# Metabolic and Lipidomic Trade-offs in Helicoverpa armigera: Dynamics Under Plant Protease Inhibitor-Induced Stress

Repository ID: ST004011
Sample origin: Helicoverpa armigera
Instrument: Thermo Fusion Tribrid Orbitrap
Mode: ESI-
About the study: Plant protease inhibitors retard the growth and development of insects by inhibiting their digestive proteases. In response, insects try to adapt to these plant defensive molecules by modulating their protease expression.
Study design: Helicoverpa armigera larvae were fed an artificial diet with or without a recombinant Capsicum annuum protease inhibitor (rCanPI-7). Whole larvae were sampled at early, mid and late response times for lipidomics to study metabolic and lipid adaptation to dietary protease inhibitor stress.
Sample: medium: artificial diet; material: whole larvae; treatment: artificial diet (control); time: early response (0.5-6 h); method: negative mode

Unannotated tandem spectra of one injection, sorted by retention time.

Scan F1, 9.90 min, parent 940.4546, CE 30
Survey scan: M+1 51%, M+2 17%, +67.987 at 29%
92.9224 ... 6
112.9851 ... 15
122.0152 ... 6
168.8425 ... 6
196.0386 ... 6
277.2169 ... 100
279.2325 ... 76
366.2546 ... 6
620.3953 ... 6
736.4904 ... 31
776.2897 ... 6
829.1805 ... 7

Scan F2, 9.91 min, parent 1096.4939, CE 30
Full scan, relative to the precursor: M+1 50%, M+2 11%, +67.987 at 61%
94.0622 ... 12
102.1417 ... 11
112.9855 ... 100
118.8817 ... 10
167.8013 ... 10
180.9727 ... 20
248.9595 ... 15
252.2235 ... 10
327.3894 ... 10
331.0992 ... 10
369.0462 ... 10
383.0003 ... 9
518.6082 ... 13
671.5272 ... 12
722.0453 ... 13
848.8553 ... 12

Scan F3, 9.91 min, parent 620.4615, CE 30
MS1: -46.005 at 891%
85.0765 ... 3
171.1025 ... 5
275.2012 ... 5
276.2049 ... 4
279.2327 ... 95
280.2360 ... 100
293.2115 ... 20
294.2155 ... 16
306.0573 ... 3
311.2224 ... 23
312.2259 ... 27
360.8338 ... 3
574.4561 ... 19

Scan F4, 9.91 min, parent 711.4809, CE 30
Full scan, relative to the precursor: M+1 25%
79.9744 ... 10
98.9936 ... 14
148.8130 ... 20
148.8220 ... 29
148.8314 ... 53
148.8409 ... 33
148.8496 ... 25
148.8582 ... 12
158.0620 ... 11
179.1188 ... 12
209.8139 ... 10
253.2171 ... 18
254.2207 ... 23
255.2322 ... 14
275.2020 ... 19
277.2173 ... 100
278.2212 ... 60
279.2328 ... 25
280.2356 ... 16
333.6949 ... 11
643.4813 ... 20
659.5126 ... 38

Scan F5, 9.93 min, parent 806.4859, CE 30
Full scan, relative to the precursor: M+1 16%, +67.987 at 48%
140.0110 ... 14
187.1881 ... 9
277.2171 ... 91
278.2208 ... 100
279.2206 ... 17
279.2337 ... 27
279.2479 ... 10
280.2355 ... 70
281.2383 ... 13
318.0562 ... 11
406.4752 ... 9
407.2284 ... 10
522.4091 ... 10
605.7216 ... 11

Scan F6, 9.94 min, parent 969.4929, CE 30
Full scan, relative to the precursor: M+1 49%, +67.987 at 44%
86.9708 ... 13
104.9856 ... 15
146.8269 ... 16
163.9675 ... 15
190.8245 ... 13
241.0114 ... 38
255.2323 ... 31
279.2328 ... 39
291.0470 ... 14
306.8380 ... 13
362.9612 ... 14
417.8117 ... 18
449.7415 ... 15
672.7064 ... 16
833.5201 ... 100
954.0085 ... 15

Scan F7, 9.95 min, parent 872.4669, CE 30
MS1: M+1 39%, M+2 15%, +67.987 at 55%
112.9851 ... 4
277.2170 ... 100
279.2326 ... 61
474.2625 ... 3
476.2775 ... 7
736.4916 ... 21

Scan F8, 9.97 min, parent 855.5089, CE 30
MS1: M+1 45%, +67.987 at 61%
75.9344 ... 5
108.9825 ... 6
112.9854 ... 100
136.9225 ... 6
191.0209 ... 6
589.0616 ... 6
659.5112 ... 21
850.6851 ... 7

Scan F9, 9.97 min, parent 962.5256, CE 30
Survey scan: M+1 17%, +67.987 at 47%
77.7151 ... 12
106.4957 ... 10
112.9853 ... 100
115.6947 ... 10
128.2710 ... 10
135.9186 ... 10
173.4873 ... 76
194.5950 ... 10
714.3110 ... 12

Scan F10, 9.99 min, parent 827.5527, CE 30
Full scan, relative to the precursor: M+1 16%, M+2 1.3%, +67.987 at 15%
145.0140 ... 4
168.0433 ... 5
277.2169 ... 83
278.2203 ... 100
279.2210 ... 22
279.2329 ... 53
280.2369 ... 87
281.2390 ... 46
282.2413 ... 11
321.8170 ... 5
500.9436 ... 4
694.6962 ... 5
706.5391 ... 5
762.3942 ... 4
767.5316 ... 13

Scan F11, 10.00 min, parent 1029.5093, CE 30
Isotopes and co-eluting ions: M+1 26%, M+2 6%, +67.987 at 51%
112.9853 ... 100
113.1083 ... 6
119.1237 ... 5
120.9016 ... 6
149.1014 ... 6
169.9677 ... 5
175.1013 ... 6
203.1182 ... 6
406.9095 ... 5
460.2717 ... 6
590.1143 ... 8
753.5803 ... 6
773.3564 ... 6
1001.4988 ... 6

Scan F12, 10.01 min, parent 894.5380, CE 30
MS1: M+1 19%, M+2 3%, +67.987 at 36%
79.9005 ... 5
108.8550 ... 5
109.0784 ... 5
112.9853 ... 100
166.9154 ... 5
421.9278 ... 6
493.2406 ... 5
560.8881 ... 6
565.3794 ... 6
604.4344 ... 5
639.7125 ... 6
649.7295 ... 5

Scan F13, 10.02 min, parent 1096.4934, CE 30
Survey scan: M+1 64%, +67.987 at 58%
112.9854 ... 100
180.9725 ... 22
191.9439 ... 7
290.7964 ... 6
468.7201 ... 7
511.4666 ... 7
521.7949 ... 6
571.1232 ... 8
679.7542 ... 8
867.1943 ... 7

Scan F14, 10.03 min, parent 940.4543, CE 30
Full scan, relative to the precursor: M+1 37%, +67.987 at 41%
247.7596 ... 8
257.3182 ... 8
277.2173 ... 100
279.2324 ... 62
393.9107 ... 8
417.2414 ... 10
499.5394 ... 9
736.4924 ... 30
896.0212 ... 10

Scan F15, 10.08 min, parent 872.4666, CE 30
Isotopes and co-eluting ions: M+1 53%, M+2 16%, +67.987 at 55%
79.0550 ... 4
217.9386 ... 4
249.0022 ... 4
277.2169 ... 100
279.2326 ... 65
406.1760 ... 8
476.2794 ... 5
505.8473 ... 5
736.4918 ... 22

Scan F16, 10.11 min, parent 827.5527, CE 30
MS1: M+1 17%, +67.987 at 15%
112.9848 ... 12
277.2169 ... 100
278.2202 ... 88
279.2324 ... 51
279.2787 ... 11
280.2365 ... 96
281.2386 ... 41
286.8236 ... 10
767.5312 ... 14

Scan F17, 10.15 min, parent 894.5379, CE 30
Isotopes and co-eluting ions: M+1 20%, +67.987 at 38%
90.1275 ... 11
112.9853 ... 100
148.8114 ... 30
148.8200 ... 29
148.8288 ... 53
148.8382 ... 43
148.8466 ... 34
148.8559 ... 21
148.8720 ... 12
203.1279 ... 14
215.0519 ... 11
382.3683 ... 14
435.9116 ... 10
545.5254 ... 14
564.1231 ... 13
589.5496 ... 16
700.5546 ... 12
867.5615 ... 13

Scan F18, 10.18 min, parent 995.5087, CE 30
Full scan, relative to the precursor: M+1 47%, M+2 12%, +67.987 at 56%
84.9091 ... 6
136.9939 ... 6
152.9950 ... 10
175.1703 ... 5
223.0005 ... 8
241.0118 ... 29
277.2168 ... 23
279.2331 ... 6
281.2479 ... 7
283.2632 ... 24
297.0380 ... 6
406.9359 ... 7
419.2562 ... 16
446.4852 ... 7
581.3069 ... 12
773.7354 ... 6
859.5337 ... 100

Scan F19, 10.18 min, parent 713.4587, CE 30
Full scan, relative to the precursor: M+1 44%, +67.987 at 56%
88.1228 ... 4
112.9853 ... 45
137.1154 ... 5
140.0117 ... 7
253.2170 ... 91
254.2204 ... 64
277.2205 ... 5
279.2327 ... 100
280.2360 ... 74
280.7949 ... 5
281.2483 ... 40
295.2276 ... 47
489.4568 ... 5
577.4850 ... 18
599.4661 ... 37
645.4992 ... 14

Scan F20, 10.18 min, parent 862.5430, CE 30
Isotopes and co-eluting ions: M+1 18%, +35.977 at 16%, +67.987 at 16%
112.9497 ... 10
130.9721 ... 11
146.1240 ... 10
148.8122 ... 17
148.8182 ... 17
148.8239 ... 19
148.8296 ... 40
148.8369 ... 31
148.8422 ... 21
148.8479 ... 24
148.8540 ... 19
148.8823 ... 11
190.2288 ... 13
241.0111 ... 28
242.0153 ... 15
243.0165 ... 12
260.2047 ... 11
277.2170 ... 34
278.2205 ... 25
279.2330 ... 23
283.2640 ... 15
284.2676 ... 20
285.2697 ... 18
303.1042 ... 12
404.0706 ... 10
862.5417 ... 100

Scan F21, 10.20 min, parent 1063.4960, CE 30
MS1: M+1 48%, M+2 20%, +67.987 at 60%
95.9517 ... 14
130.0534 ... 11
165.1971 ... 14
246.7543 ... 13
264.7798 ... 11
279.2327 ... 15
330.9804 ... 33
535.3088 ... 12
638.9431 ... 14
859.5322 ... 100
1026.2285 ... 14
1035.9901 ... 15

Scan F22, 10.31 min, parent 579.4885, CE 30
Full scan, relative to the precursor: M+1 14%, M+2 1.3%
171.1022 ... 13
172.1060 ... 9
277.2172 ... 12
278.2207 ... 16
279.2231 ... 9
281.2484 ... 100
282.2517 ... 97
283.2549 ... 49
295.2274 ... 37
296.2310 ... 69
297.2337 ... 27
297.2439 ... 14
313.2383 ... 7
314.2416 ... 12
315.2448 ... 9
579.4933 ... 10

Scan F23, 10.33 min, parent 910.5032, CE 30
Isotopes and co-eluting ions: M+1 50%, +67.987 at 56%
80.9243 ... 11
106.8511 ... 10
112.9852 ... 100
148.8111 ... 17
148.8202 ... 24
148.8284 ... 53
148.8381 ... 40
148.8470 ... 30
148.8558 ... 17
148.8638 ... 11
319.3113 ... 12
342.9273 ... 12
391.7340 ... 12

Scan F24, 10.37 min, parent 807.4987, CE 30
279.2326 ... 100
280.2360 ... 71
477.2809 ... 4
739.5105 ... 7

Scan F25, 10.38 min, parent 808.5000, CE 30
152.9955 ... 6
279.2326 ... 99
280.2360 ... 100
281.2390 ... 38
283.2639 ... 11
419.2563 ... 3
478.2837 ... 4
740.5145 ... 10

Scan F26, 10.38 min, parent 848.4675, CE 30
112.9852 ... 3
241.0116 ... 6
255.2327 ... 33
269.2481 ... 8
270.2513 ... 7
277.2169 ... 100
279.2328 ... 14
280.2359 ... 8
434.2667 ... 3
452.2781 ... 6
567.2916 ... 3
568.2979 ... 3
712.4926 ... 24

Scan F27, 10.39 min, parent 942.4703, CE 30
78.0375 ... 3
112.9850 ... 9
257.3092 ... 3
279.2326 ... 100
406.4049 ... 5
488.3867 ... 5
621.5058 ... 4
738.5063 ... 21
854.8080 ... 4
871.4694 ... 4
908.9299 ... 3

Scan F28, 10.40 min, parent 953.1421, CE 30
127.1562 ... 71
334.6992 ... 88
409.6870 ... 79
453.3735 ... 100
709.3610 ... 94
854.6501 ... 78
904.3132 ... 83

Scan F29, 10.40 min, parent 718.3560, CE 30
80.0573 ... 86
133.8599 ... 69
156.1810 ... 82
429.0427 ... 81
658.4808 ... 100
673.9267 ... 84

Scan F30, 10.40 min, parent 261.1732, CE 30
101.8662 ... 39
125.0966 ... 97
141.9772 ... 38
187.0970 ... 100
224.8196 ... 41

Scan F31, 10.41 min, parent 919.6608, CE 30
103.9499 ... 87
119.9643 ... 77
133.8434 ... 83
176.8129 ... 79
330.4013 ... 74
636.5654 ... 100

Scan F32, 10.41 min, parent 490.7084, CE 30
103.0009 ... 92
181.9174 ... 91
280.0415 ... 96
380.1564 ... 92
464.7564 ... 100

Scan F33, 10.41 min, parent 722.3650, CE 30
209.2586 ... 17
274.9853 ... 18
277.2168 ... 100
279.2327 ... 32
332.9598 ... 16
406.4260 ... 18
662.5331 ... 66
686.2723 ... 16

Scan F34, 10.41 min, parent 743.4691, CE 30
89.0240 ... 27
94.0896 ... 23
111.0532 ... 28
148.9053 ... 25
242.2150 ... 23
255.2320 ... 34
258.3108 ... 29
277.2176 ... 91
279.2334 ... 54
280.2356 ... 100
281.2382 ... 49
281.2496 ... 25
282.2538 ... 34
442.7706 ... 30
521.8848 ... 23
535.4961 ... 32
675.5088 ... 86

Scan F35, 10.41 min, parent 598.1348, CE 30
88.9862 ... 61
105.1072 ... 67
129.0607 ... 65
248.2611 ... 61
255.2331 ... 100
295.2269 ... 78

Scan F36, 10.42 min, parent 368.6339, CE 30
110.0237 ... 12
110.2993 ... 10
117.3243 ... 12
120.1540 ... 14
128.5263 ... 13
136.8600 ... 12
158.5506 ... 15
173.4871 ... 100
197.4378 ... 11
219.4295 ... 13

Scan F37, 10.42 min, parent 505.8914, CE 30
79.9191 ... 93
143.9841 ... 87
159.1527 ... 100
174.1734 ... 89
201.1284 ... 85
379.7671 ... 93

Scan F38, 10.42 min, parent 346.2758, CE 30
81.9558 ... 87
135.1294 ... 86
219.2437 ... 93
234.8943 ... 92
242.0046 ... 100
280.0351 ... 93

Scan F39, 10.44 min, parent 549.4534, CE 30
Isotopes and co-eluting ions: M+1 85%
193.1235 ... 4
255.2326 ... 100
275.2015 ... 4
293.2119 ... 22
311.2225 ... 23
549.4520 ... 8

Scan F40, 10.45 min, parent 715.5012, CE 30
87.1230 ... 3
196.0369 ... 5
255.2327 ... 32
256.2359 ... 40
257.2389 ... 21
258.2417 ... 3
277.2169 ... 64
278.2204 ... 100
279.2223 ... 62
280.2252 ... 18
309.2787 ... 4
405.8657 ... 3
436.0523 ... 3
454.2853 ... 3
539.5366 ... 3
715.4996 ... 5
